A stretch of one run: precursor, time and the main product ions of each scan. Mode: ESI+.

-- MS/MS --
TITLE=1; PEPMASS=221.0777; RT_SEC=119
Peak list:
221.079:100
151.051:13
105.032:11
160.055:10
133.079:8
135.085:7
177.012:7
135.116:6
152.949:6
219.077:5
179.023:5
196.924:5

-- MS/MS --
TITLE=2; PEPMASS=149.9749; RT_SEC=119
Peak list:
149.976:100
105.029:52
123.076:6
131.998:6
122.013:5

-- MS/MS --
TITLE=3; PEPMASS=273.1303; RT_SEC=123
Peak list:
273.131:100
215.089:66
212.123:11
184.142:9
271.121:9
135.943:8
161.012:8
151.111:8
199.052:8
250.018:8
134.077:6
221.070:6
249.041:6
211.090:5
257.095:5
271.172:5
239.080:5

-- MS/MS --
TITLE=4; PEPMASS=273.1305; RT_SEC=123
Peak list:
273.132:100
215.085:45
156.076:10
206.970:10
147.996:7
148.973:7
229.077:6
232.998:6
168.131:5
180.962:5
213.111:5
145.057:5
153.090:5
235.048:5
216.090:5
215.004:4
226.108:4

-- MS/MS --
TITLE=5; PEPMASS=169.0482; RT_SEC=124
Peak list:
169.047:100
141.052:26
160.055:12
153.086:10
109.022:10
110.967:10
163.057:9
156.980:9
138.995:8
121.012:7
151.099:6
151.072:5
132.082:4

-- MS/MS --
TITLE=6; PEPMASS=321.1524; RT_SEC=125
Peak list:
321.150:100
303.142:51
304.147:7
210.990:6
195.077:6
254.071:6
105.028:5
188.054:5
157.084:4
246.987:4
276.106:4
187.016:4
213.061:4
228.985:4
122.025:4
319.094:4
252.086:4
143.000:4
166.089:4
294.082:4
319.227:4
257.980:3
131.002:3
171.143:3
207.096:3
211.101:3
311.033:3
247.047:3
303.089:3
207.995:3
240.044:3

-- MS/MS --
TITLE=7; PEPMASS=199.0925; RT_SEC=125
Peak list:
199.093:100
183.098:20
181.085:13
139.113:8
176.012:6
141.032:6
176.970:5
187.961:5
135.110:5
127.072:5
158.005:4
190.065:4
138.098:4
175.032:4
176.043:4
149.044:4
158.954:3
183.007:3
181.029:3
111.041:3
159.969:3
168.988:3
181.119:3
194.023:3

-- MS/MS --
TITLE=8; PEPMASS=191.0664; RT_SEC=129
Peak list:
191.068:100
159.052:11
125.033:11
162.023:10
167.039:10
170.024:10
121.060:9
155.104:8
125.095:8
155.046:8
148.949:5
153.053:5

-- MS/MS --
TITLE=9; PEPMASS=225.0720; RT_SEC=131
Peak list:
225.071:100
123.079:9
133.019:8
149.095:7
167.107:7
191.077:5
191.142:5
165.114:5
135.076:5
138.048:5
95.072:5
119.044:5
209.156:5
189.120:4
127.102:4
141.086:4
151.108:4
209.079:4
207.061:4
163.075:4
169.045:4
189.092:4
207.092:4
209.116:4
147.010:3
223.083:3
183.139:3
208.132:3
163.109:3
102.044:3

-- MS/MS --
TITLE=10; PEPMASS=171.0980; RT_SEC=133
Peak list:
171.098:100
125.096:17
148.056:15
98.032:9
132.039:9
168.068:9
85.957:8
135.052:8
81.063:7
108.084:7
142.061:7
153.087:7
147.036:7
139.049:6
142.964:6
131.998:6
85.060:6
153.103:6
169.023:5
169.083:5
151.071:5
112.041:5

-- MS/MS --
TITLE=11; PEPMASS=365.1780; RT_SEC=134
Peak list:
365.178:100
347.161:16
205.083:5
348.171:5
181.050:4
243.096:3
223.092:3
169.059:2
187.052:2
235.098:2
327.087:2
345.107:2
355.999:2
363.147:2
287.038:2
300.081:2
322.070:2
344.044:2
137.055:2
217.008:2
281.074:2
314.125:2
321.111:2
231.118:2
309.214:2
346.130:2
228.068:2
283.089:2
185.078:2
187.077:2
194.084:2
254.063:2
304.071:1
182.990:1
207.082:1
275.102:1

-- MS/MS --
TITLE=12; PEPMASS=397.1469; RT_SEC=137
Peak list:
397.150:100
299.021:12
235.158:11
149.985:11
202.019:11
225.109:10
223.092:9
364.159:9
311.033:9
97.022:9
249.091:9
251.123:9
347.230:9
125.097:8
183.096:8
378.003:8
333.052:8
209.101:8
235.089:8
335.159:8
227.080:7
236.097:7
285.104:7
267.123:7
194.126:7
331.106:7
209.090:6
221.055:6
239.131:6
256.035:6
169.046:6
198.064:6
255.110:6
395.138:6
112.084:6
253.077:6

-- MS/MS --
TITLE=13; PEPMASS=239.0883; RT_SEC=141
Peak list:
239.087:100
163.073:44
139.034:16
123.078:14
193.053:13
205.087:13
120.076:13
169.037:11
222.160:11
229.094:11
175.074:10
194.081:9
232.127:9
192.059:9
220.101:9
99.978:9
155.085:9
165.091:9
178.088:9
115.046:8
126.944:8
211.136:8
221.056:8
145.050:8
164.118:8
193.080:8
203.155:8
210.081:8
165.054:7
149.067:7
164.084:7
170.980:7
171.029:7
175.009:7
179.115:7
203.117:7

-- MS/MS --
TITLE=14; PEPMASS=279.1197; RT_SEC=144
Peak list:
279.120:100
250.113:8
103.071:6
256.957:5
258.085:5
232.798:5
262.102:5
87.040:5
257.119:5
179.069:5
261.174:5
203.144:4
211.042:4
235.049:4
261.097:4
216.073:4
191.048:4
195.076:4
263.088:4
189.049:4
219.007:4
180.075:4
196.060:4
185.076:3
187.100:3
188.094:3
231.098:3
180.136:3
235.131:3
159.099:3
251.137:3
275.037:3
193.086:3
243.160:3
207.101:3
207.993:3

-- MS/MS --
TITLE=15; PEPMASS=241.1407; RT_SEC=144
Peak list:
241.142:100
155.102:16
85.024:13
207.128:8
123.074:8
166.061:8
99.077:8
223.114:7
234.106:7
95.044:7
95.079:7
129.071:7
169.087:7
178.068:7
183.109:6
185.117:6
181.052:6
193.048:6
147.966:6
83.009:6
181.125:5
203.099:5
238.151:5
179.073:5
138.054:5
233.066:5
99.041:4
113.055:4
177.085:4
177.126:4
221.043:4
107.082:4
219.096:4
135.077:4
162.062:4
163.069:4

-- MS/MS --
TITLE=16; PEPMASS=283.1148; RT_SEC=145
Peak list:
283.114:100
281.135:54
265.138:47
259.026:16
279.074:12
261.066:10
123.079:8
231.125:7
224.108:7
241.019:7
236.099:6
153.053:6
261.044:6
124.991:5
141.093:5
277.029:5
203.070:5
213.053:5
264.085:5
196.070:5
223.065:5
92.110:5
217.118:5
225.106:4
249.118:4
153.088:4
165.050:4
179.110:4
109.096:4
193.112:4
216.975:4
222.929:4
232.085:4
280.108:4
161.048:4
239.104:4

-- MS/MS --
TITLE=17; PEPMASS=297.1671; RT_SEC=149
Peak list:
297.168:100
295.153:8
272.082:6
205.128:5
295.109:4
181.051:4
281.147:4
219.096:4
135.042:4
120.088:4
251.134:4
253.105:4
165.085:3
149.056:3
183.097:3
215.027:3
224.791:3
278.117:3
279.124:3
223.055:3
230.056:3
280.158:3
193.161:3
147.087:3
245.046:3
276.907:3
278.168:3
157.097:3
265.122:3
125.054:2
199.101:2
114.959:2
234.121:2
256.078:2
97.063:2
209.114:2

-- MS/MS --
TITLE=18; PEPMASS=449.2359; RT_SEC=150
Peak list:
449.236:100
391.193:14
225.112:10
281.133:5
370.128:5
251.121:4
235.092:4
181.049:4
447.231:3
447.266:3
209.118:3
131.040:3
223.086:3
318.097:3
413.153:3
205.080:3
226.083:2
285.019:2
317.108:2
389.157:2
393.264:2
418.054:2
321.165:2
269.077:2
110.970:2
218.097:2
109.061:2
328.122:2
392.206:2
163.106:2
244.095:2
331.043:2
155.061:2
223.175:2
233.072:2
283.151:2

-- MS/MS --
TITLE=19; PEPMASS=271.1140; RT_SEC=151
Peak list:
271.115:100
200.080:11
269.158:11
231.115:10
157.013:9
139.035:8
252.132:8
167.107:8
235.079:7
123.083:7
162.105:7
149.090:6
167.077:6
193.133:6
251.118:6
82.070:6
157.115:6
226.181:6
153.086:6
173.081:6
199.111:6
213.140:5
242.048:5
156.012:5
177.090:5
252.180:5
253.156:5
117.038:5
121.062:5
126.059:5
214.997:5
120.084:5
209.121:4
212.988:4
225.089:4
227.013:4

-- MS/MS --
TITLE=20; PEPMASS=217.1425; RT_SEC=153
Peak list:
217.140:100
125.094:11
183.097:8
162.056:8
195.051:7
156.067:7
119.082:6
95.082:6
199.137:6
143.100:5
97.106:5
105.029:5
160.104:5
187.079:5
192.085:5
159.029:5
170.049:5
189.089:5
207.134:4
204.053:4

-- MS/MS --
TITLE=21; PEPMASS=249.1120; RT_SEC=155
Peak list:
249.115:100
159.084:35
189.090:27
107.079:25
125.092:21
105.064:20
171.072:20
227.101:20
199.080:19
96.040:19
105.028:19
216.076:18
233.080:18
188.071:17
219.107:17
99.075:16
190.086:16
241.089:16
205.077:16
125.012:15
182.056:15
221.113:14
103.050:14
174.067:14
204.073:14
233.099:14
101.052:13
156.056:13
231.131:13
234.083:13
144.057:13
151.109:13
83.079:11
231.064:11
173.058:11
207.141:11

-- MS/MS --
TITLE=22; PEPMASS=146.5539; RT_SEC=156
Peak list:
125.093:100
143.104:66
146.554:53
95.081:25

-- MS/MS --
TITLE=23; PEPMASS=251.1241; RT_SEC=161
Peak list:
251.125:100
149.056:5
235.096:5
203.061:4
243.111:4
185.032:4
147.040:3
177.005:3
233.150:3
235.124:3
195.076:3
187.089:3
173.082:3
204.049:3
126.126:3
240.069:3
243.054:3
107.079:3
146.989:3
181.085:3
225.036:3
161.053:2
170.072:2
179.143:2
193.098:2
242.951:2
191.140:2
233.076:2
137.055:2
211.043:2
236.127:2
137.096:2
191.107:2

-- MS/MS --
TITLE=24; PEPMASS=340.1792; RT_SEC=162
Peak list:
340.180:100
338.112:89
163.071:19
181.049:16
338.166:10
295.105:8
277.093:8
288.097:7
124.080:7
251.127:6
277.191:6
243.063:6
177.200:6
269.046:6
273.106:6
105.030:6
135.107:6
146.040:6
200.036:6
206.130:6
233.065:6
237.053:6
252.094:6
309.057:6
188.075:5
193.092:5
323.216:5
327.133:5
223.134:5
322.169:5
303.162:5
120.047:5
144.079:5
146.157:5
179.114:5
201.098:5

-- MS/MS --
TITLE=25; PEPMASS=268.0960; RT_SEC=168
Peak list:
209.116:100
249.113:72
268.098:37
107.042:31
250.123:28
266.146:26
185.125:24
155.104:22
191.104:22
207.133:21
249.149:18
111.078:16
263.078:15
239.084:12
209.148:11
85.025:11
193.096:11
227.058:11
99.078:11
212.986:11
167.107:10
206.112:10
221.117:10
135.001:10
150.110:9
202.104:9
186.117:9
201.092:9
125.059:9
189.115:9
193.062:9
231.099:9
262.121:9
83.044:8
85.059:8
139.104:8

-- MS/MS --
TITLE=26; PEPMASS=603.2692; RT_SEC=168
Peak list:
415.164:100
416.167:20
263.080:13
245.069:12
227.057:5
433.173:4

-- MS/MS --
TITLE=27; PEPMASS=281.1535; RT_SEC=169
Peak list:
187.109:100
107.044:90
133.061:78
217.092:43
147.079:34
261.045:33
245.070:27
208.091:23
268.097:23
263.082:21
265.144:16
161.094:15
223.097:15
207.071:14
279.164:14
125.092:14
227.059:14
97.092:13
212.955:12
259.055:12
119.083:11
146.106:11
242.024:11
189.116:11
191.066:11
206.107:11
217.127:10
234.084:10
143.084:10
171.102:10
121.024:9
122.065:9
166.080:9
193.119:9
97.064:9
128.081:8

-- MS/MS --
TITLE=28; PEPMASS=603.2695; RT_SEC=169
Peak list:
415.164:100
416.165:19
245.070:15
263.080:15
227.060:7
291.123:5
433.171:5

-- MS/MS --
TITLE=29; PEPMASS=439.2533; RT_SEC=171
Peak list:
437.249:100
89.054:95
133.084:81
188.102:68
210.115:58
144.074:57
166.090:57
177.110:28
232.124:23
243.155:19
254.136:17
247.088:17
90.056:15
263.119:15
432.145:15
221.121:15
265.141:14
221.075:14
87.039:14
211.136:13
279.153:13
265.166:12
339.037:12
153.086:11
175.086:11
315.137:11
107.083:11
195.061:11
365.219:11
305.111:10

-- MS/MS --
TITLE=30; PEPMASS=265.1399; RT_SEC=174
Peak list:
265.140:100
249.113:14
147.085:3
249.144:3
159.078:3
205.081:3
205.120:3
159.064:2
209.154:2
184.083:2
192.049:2
237.126:2
181.116:2
255.120:2
123.047:2
215.015:2
115.067:2
202.104:2
95.085:2
167.141:2
180.067:2
193.061:2
224.137:2
137.060:2
159.114:2
169.050:2
177.052:2
178.122:2
199.075:2
219.111:1
247.138:1
121.061:1
133.014:1
167.087:1
187.074:1
195.113:1

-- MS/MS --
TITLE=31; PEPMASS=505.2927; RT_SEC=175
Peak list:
133.083:100
177.111:68
144.073:53
188.104:41
89.054:41
210.114:35
166.088:31
232.127:21
505.294:16
221.139:15
293.145:12
265.140:11
254.143:9
175.097:9
267.159:9
309.184:9
503.202:8
276.153:8
155.096:8
233.077:8
348.110:7
265.162:7
253.142:6
101.055:6
207.065:6
337.103:6
353.136:6
502.265:6
294.108:6
261.109:6
263.124:6
225.146:6
303.112:6
366.136:6
310.201:6

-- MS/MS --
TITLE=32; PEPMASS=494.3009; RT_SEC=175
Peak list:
133.082:100
177.113:50
89.055:42
491.258:38
221.136:36
124.077:35
151.035:31
283.151:27
233.078:26
199.124:18
185.078:18
243.152:18
491.772:18
155.092:17
284.147:15
265.161:15
492.258:14
297.105:13
233.040:12
102.057:11
277.145:11
475.204:11
134.085:11
281.135:10
285.115:10
261.001:8
492.190:8
272.099:8
479.244:8
492.750:8
208.130:8
142.046:8
267.029:8
348.720:8
483.783:8
491.201:8

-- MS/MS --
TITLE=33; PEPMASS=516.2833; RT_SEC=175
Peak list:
516.283:100
211.169:19
193.158:8
513.276:7
307.150:7
513.775:7
233.077:6
191.138:6
188.097:5
166.086:4
135.114:4
234.078:3
210.111:3
305.122:3
507.280:3
133.081:3
212.173:3
137.093:3
109.101:2
505.297:2
505.782:2
310.172:2
514.275:2
217.132:2
278.115:2
309.168:2
263.097:2
169.048:2
410.665:2
133.103:2
306.135:2
427.157:2
184.056:2
253.144:2
271.106:2
393.268:2

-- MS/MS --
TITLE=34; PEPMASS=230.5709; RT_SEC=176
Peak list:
105.030:100
215.021:42
197.010:38
149.058:26
179.000:20
163.025:18
207.052:17
160.989:16
225.063:14
150.060:12
181.037:12
106.033:7
145.015:6
216.025:4

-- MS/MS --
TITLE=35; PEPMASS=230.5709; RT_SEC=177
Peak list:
105.029:100
197.010:60
215.021:48
178.999:41
149.056:29
207.054:21
160.989:17
225.064:16
163.025:15
181.036:12
145.015:6
212.096:5
106.032:5
150.058:4

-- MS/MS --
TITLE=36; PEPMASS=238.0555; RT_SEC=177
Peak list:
105.029:100
149.054:58
163.070:23
212.981:22
221.113:18
200.983:16
123.077:14
106.033:12
230.990:12
151.110:10
161.092:10
149.096:10
150.059:10
204.967:10
229.063:10
193.120:9
219.144:9
208.950:9
85.018:8
183.061:8
194.122:8
210.993:8
179.108:8
194.974:8
121.097:7
179.141:7
182.971:7
219.180:7
109.061:7
220.133:7
79.048:7
123.039:7
143.093:7
215.015:7
220.990:7
136.967:6

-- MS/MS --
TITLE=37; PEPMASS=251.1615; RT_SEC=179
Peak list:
251.162:100
235.133:3
149.126:3
229.073:2
222.100:2
247.083:2
147.078:1
160.069:1
125.054:1
137.091:1
143.026:1
134.099:1
81.064:1
217.159:1
152.038:1
156.968:1
173.135:1
215.105:1
126.099:1
226.959:1
230.138:1
163.147:1
197.099:1
95.036:1
158.055:1
197.024:1
99.044:1
163.061:1
195.074:1
156.065:1
206.092:1
223.151:1
232.093:1

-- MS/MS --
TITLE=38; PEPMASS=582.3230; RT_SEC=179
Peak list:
582.322:100
579.318:11
579.819:7
337.107:7
267.155:6
144.076:4
580.345:4
421.150:3
351.224:3
366.114:3
351.176:3
89.053:3
133.080:3
325.128:3
184.074:3
265.141:3
298.171:3
467.212:2
335.143:2
188.101:2
352.199:2
569.322:2
177.097:2
481.274:2
221.139:2
580.600:2
235.095:2
493.816:2
550.399:2
580.230:2
231.094:2
273.715:2
365.138:2
195.067:2
368.207:2
571.326:2

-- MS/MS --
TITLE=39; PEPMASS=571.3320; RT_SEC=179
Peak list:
365.137:100
184.072:96
569.328:57
166.088:53
89.056:52
571.333:45
133.083:42
181.050:32
188.102:28
221.138:27
569.256:26
254.140:25
568.309:25
177.120:24
232.129:24
309.062:23
210.117:21
568.799:20
569.180:20
363.208:19
175.092:17
234.079:17
144.071:16
365.192:16
247.083:15
131.070:12
267.175:12
284.180:12
252.167:12
299.175:11
368.177:11
391.208:11
409.184:11
227.090:11
409.155:11
559.323:11

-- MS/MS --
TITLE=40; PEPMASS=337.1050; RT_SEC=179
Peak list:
337.104:100
335.184:38
258.117:2
249.104:2

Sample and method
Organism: Homo sapiens
Instrument: maXis
Clinical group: healthy
Material: skin
Study: DrugMetabolism
MassIVE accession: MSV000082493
